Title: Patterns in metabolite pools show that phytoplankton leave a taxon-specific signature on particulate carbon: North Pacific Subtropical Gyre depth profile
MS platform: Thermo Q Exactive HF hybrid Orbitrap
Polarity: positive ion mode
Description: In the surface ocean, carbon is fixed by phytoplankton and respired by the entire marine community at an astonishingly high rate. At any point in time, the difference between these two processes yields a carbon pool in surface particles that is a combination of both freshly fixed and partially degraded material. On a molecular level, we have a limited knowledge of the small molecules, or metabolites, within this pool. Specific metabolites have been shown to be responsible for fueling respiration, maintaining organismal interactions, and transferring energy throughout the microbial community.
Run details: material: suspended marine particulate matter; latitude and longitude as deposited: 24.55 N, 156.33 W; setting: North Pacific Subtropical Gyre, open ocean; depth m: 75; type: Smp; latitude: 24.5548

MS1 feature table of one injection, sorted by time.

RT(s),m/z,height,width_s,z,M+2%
569,298.625,1.8e5,3,2,-
569,327.232,1.6e5,2,1,-
569,442.259,1.1e5,3,1,-
569,373.238,8.6e4,3,1,-
569,402.236,5.6e4,2,-,-
569,544.223,5.0e4,3,-,-
569,311.152,9.2e4,3,2,-
569,133.033,4.7e4,11,-,-
570,295.191,8.4e4,3,-,-
570,301.199,4.9e4,3,-,-
570,239.128,2.0e5,3,1,-
571,156.991,3.9e5,3,-,-
572,401.233,1.6e5,6,-,-
572,417.228,8.6e4,3,1,-
573,434.254,4.8e4,3,-,-
574,94.546,1.1e5,8,-,-
574,195.123,1.4e5,61,-,-
574,95.050,1.3e5,4,-,-
574,127.039,7.8e4,2,-,-
574,231.116,7.5e4,1,-,-
574,291.253,5.0e4,7,-,-
574,335.279,4.5e4,7,-,-
575,110.519,1.8e5,448,-,-
575,352.306,5.8e4,8,-,-
577,436.270,1.6e5,2,1,-
577,401.233,9.4e4,3,1,-
577,288.290,7.7e4,3,1,-
577,290.639,7.4e4,3,2,-
577,251.164,8.1e4,4,1,-
577,373.238,6.6e4,3,1,-
577,305.192,5.6e4,188,-,-
577,556.370,7.0e4,4,-,-
579,227.201,7.3e4,5,-,-
580,95.050,1.7e5,5,-,-
580,293.211,9.0e4,3,1,-
581,156.991,3.8e5,8,-,-
581,188.564,1.1e5,23,-,-
581,141.047,7.9e4,3,-,-
582,95.050,1.3e5,4,-,-
582,123.046,1.7e5,229,-,-
